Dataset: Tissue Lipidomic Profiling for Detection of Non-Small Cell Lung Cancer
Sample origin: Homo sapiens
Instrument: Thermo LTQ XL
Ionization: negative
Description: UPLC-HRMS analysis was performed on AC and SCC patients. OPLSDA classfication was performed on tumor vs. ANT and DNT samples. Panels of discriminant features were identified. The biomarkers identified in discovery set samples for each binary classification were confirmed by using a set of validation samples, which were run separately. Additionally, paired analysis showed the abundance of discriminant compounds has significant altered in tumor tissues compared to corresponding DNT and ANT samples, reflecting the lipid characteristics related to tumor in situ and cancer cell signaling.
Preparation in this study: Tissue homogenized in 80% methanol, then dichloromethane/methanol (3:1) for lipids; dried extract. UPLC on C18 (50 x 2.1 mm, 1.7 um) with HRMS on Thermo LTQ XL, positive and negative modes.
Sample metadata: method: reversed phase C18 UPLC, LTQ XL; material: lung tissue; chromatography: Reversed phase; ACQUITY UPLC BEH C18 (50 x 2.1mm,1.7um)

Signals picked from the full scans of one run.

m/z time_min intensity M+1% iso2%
186.1125 6.25 4.4e4 - -
803.5549 6.25 4.4e4 - -
867.5415 6.28 6.3e4 - -
543.0079 6.28 6.0e4 - -
457.0105 6.31 6.2e4 - -
305.0225 6.31 5.6e4 - -
834.5649 6.34 1.2e5 - -
178.8794 6.34 1.1e5 - -
918.5478 6.34 1.0e5 45 -
367.2638 6.34 9.4e4 - -
118.0396 6.34 6.5e4 - -
463.0213 6.34 5.1e4 - -
221.0034 6.34 4.7e4 - -
840.5336 6.36 7.8e4 - -
808.5503 6.39 1.9e5 47 -
1173.7597 6.39 7.9e4 69 -
136.0503 6.39 6.5e4 - -
157.0508 6.39 6.4e4 - -
438.9823 6.39 6.2e4 - -
429.0163 6.39 5.6e4 - -
532.9856 6.39 5.4e4 - -
159.8683 6.39 5.1e4 - -
218.9054 6.39 4.3e4 - -
636.3854 6.42 5.8e4 - -
156.0556 6.42 5.4e4 - -
449.0229 6.42 5.4e4 - -
144.9421 6.42 5.3e4 - -
378.9828 6.42 5.3e4 - -
279.0056 6.45 6.3e4 - -
814.5608 6.47 2.2e5 - -
1068.6686 6.47 1.7e5 50 -
819.5232 6.47 9.3e4 - -
564.9915 6.47 5.9e4 - -
593.4898 6.47 5.6e4 - -
617.0044 6.47 5.3e4 - -
265.0099 6.47 5.2e4 - -
581.0037 6.47 5.1e4 - -
137.0343 6.47 5.0e4 - -
269.2118 6.47 4.6e4 - -
893.4954 6.50 2.2e5 47 -
1175.7751 6.50 2.1e5 81 33
748.6374 6.50 1.8e5 - -
902.5912 6.50 1.4e5 67 -
744.4967 6.50 8.5e4 - -
817.5612 6.50 7.6e4 - -
494.9887 6.50 4.9e4 - -
747.6549 6.53 1.6e5 - -
546.4457 6.53 7.1e4 - -
750.5999 6.53 5.6e4 - -
395.0125 6.53 4.8e4 - -
836.5804 6.56 1.9e5 61 -
740.4996 6.56 1.1e5 - -
234.9987 6.56 7.3e4 - -
559.0012 6.56 5.8e4 - -
148.0603 6.56 5.6e4 - -
579.0074 6.56 5.6e4 - -
415.0194 6.56 5.2e4 - -
742.4993 6.56 5.2e4 - -
794.5550 6.58 7.4e4 - -
524.9980 6.58 7.1e4 - -
486.9830 6.58 6.4e4 - -
327.0057 6.58 6.0e4 - -
507.0075 6.58 5.7e4 - -
511.0201 6.58 4.9e4 - -
508.4716 6.58 4.7e4 - -
460.9862 6.61 5.6e4 - -
569.0235 6.64 7.5e4 - -
791.5918 6.64 6.3e4 - -
491.0137 6.64 5.5e4 - -
519.0074 6.64 4.8e4 - -
186.8931 6.67 1.4e5 - -
387.0063 6.67 6.7e4 - -
187.1438 6.67 6.4e4 - -
810.5647 6.69 1.4e5 53 -
695.4637 6.69 8.6e4 - -
366.9833 6.69 7.2e4 - -
637.0115 6.69 6.9e4 - -
449.0226 6.69 6.3e4 - -
520.9854 6.69 4.8e4 - -
843.5392 6.72 1.6e5 - -
820.5708 6.72 9.8e4 - -
690.5065 6.72 8.4e4 - -
367.0188 6.72 5.2e4 - -
414.9822 6.72 5.1e4 - -
325.0087 6.72 4.7e4 - -
112.9806 6.75 1.5e5 - -
310.9946 6.75 7.2e4 - -
328.9861 6.75 6.8e4 - -
171.0653 6.75 6.5e4 - -
162.0184 6.75 6.0e4 - -
255.2322 6.75 5.5e4 - -
210.9986 6.75 5.3e4 - -
597.4843 6.78 2.2e5 - -
860.6059 6.78 1.0e5 - -
534.4880 6.78 8.9e4 - -
662.4016 6.78 7.7e4 - -
419.0315 6.78 5.9e4 - -
301.0084 6.78 5.9e4 - -
453.0166 6.78 5.2e4 - -
869.5547 6.80 2.3e5 - -
760.5577 6.80 1.5e5 49 -
619.5054 6.80 1.4e5 - -
847.5337 6.80 1.1e5 - -
767.5163 6.80 1.0e5 65 -
527.0134 6.80 5.9e4 - -
209.0657 6.80 5.4e4 - -
844.5346 6.83 1.2e5 62 -
766.5108 6.83 1.2e5 - -
776.4695 6.83 1.0e5 - -
601.1602 6.83 7.6e4 - -
499.0199 6.83 6.8e4 - -
528.9913 6.83 5.6e4 - -
216.9882 6.83 4.1e4 - -
716.5200 6.86 1.2e5 - -
251.0919 6.86 8.0e4 - -
270.9805 6.86 6.7e4 - -
826.4771 6.89 1.5e5 - -
766.5397 6.89 1.2e5 56 -
972.4894 6.89 1.1e5 - -
894.5474 6.91 2.5e5 51 -
207.1017 6.91 7.8e4 - -
282.9807 6.91 7.0e4 - -
206.6421 6.91 6.6e4 - -
371.0131 6.91 6.4e4 - -
303.2325 6.91 5.1e4 - -
474.9821 6.91 4.6e4 - -
506.9886 6.94 6.5e4 - -
404.9800 6.94 5.9e4 - -
848.5358 6.94 5.6e4 - -
257.0013 6.94 4.9e4 - -
367.2637 6.94 4.6e4 - -
659.5132 6.97 1.7e5 45 -
305.0222 6.97 5.5e4 - -
212.9949 7.00 7.9e4 - -
842.5469 7.00 6.7e4 - -
255.0055 7.00 5.6e4 - -
501.0345 7.00 5.1e4 - -
799.5487 7.02 2.0e5 - -
733.5021 7.02 9.8e4 - -
469.0103 7.02 6.1e4 - -
564.9914 7.02 5.3e4 - -
553.4945 7.02 5.1e4 - -
149.0082 7.05 2.3e5 - -
671.4651 7.05 1.4e5 - -
504.9916 7.05 6.0e4 - -
337.0289 7.05 5.8e4 - -
297.0465 7.08 1.8e5 - -
315.0746 7.08 1.4e5 - -
240.0578 7.08 1.1e5 - -
241.0558 7.08 1.0e5 - -
166.0393 7.08 9.5e4 - -
487.0012 7.08 7.2e4 - -
224.0266 7.08 7.2e4 - -
619.0215 7.08 6.5e4 - -
460.9857 7.08 5.8e4 - -
615.0083 7.08 5.5e4 - -
367.0185 7.08 5.2e4 - -
764.5488 7.11 1.9e5 46 -
948.4897 7.11 1.2e5 - -
225.0242 7.11 5.9e4 - -
375.0056 7.11 5.9e4 - -
255.2324 7.11 5.4e4 - -
759.5195 7.13 1.6e5 - -
425.0040 7.13 6.6e4 - -
415.0197 7.13 6.1e4 - -
233.0033 7.13 5.9e4 - -
742.5353 7.16 2.5e5 59 -
584.9977 7.16 5.7e4 - -
637.0110 7.16 5.6e4 - -
622.9932 7.16 5.5e4 - -
301.0075 7.16 5.4e4 - -
802.4971 7.19 1.8e5 37 -
542.9890 7.19 5.1e4 - -
200.8927 7.19 4.9e4 - -
395.0121 7.19 4.6e4 - -
200.6420 7.21 1.0e5 - -
949.4933 7.21 7.5e4 - -
819.5517 7.24 8.6e4 - -
708.4971 7.27 1.3e5 54 -
696.4963 7.27 1.0e5 - -
649.5131 7.27 6.9e4 - -
158.0348 7.27 6.0e4 - -
371.0129 7.27 5.9e4 - -
812.5486 7.27 5.9e4 - -
472.9851 7.27 5.4e4 - -
157.0507 7.27 5.3e4 - -
818.5478 7.32 1.3e5 - -
896.5633 7.32 9.3e4 - -
443.0138 7.32 6.5e4 - -
551.0318 7.32 5.9e4 - -
543.0078 7.32 5.4e4 - -
281.0020 7.32 5.1e4 - -
809.5185 7.35 2.2e5 - -
768.5531 7.35 8.8e4 - -
828.4930 7.35 8.6e4 - -
820.5451 7.35 6.2e4 - -
503.0140 7.35 5.6e4 - -
858.5207 7.35 5.1e4 - -
530.9882 7.35 5.0e4 - -
162.0185 7.35 4.6e4 - -
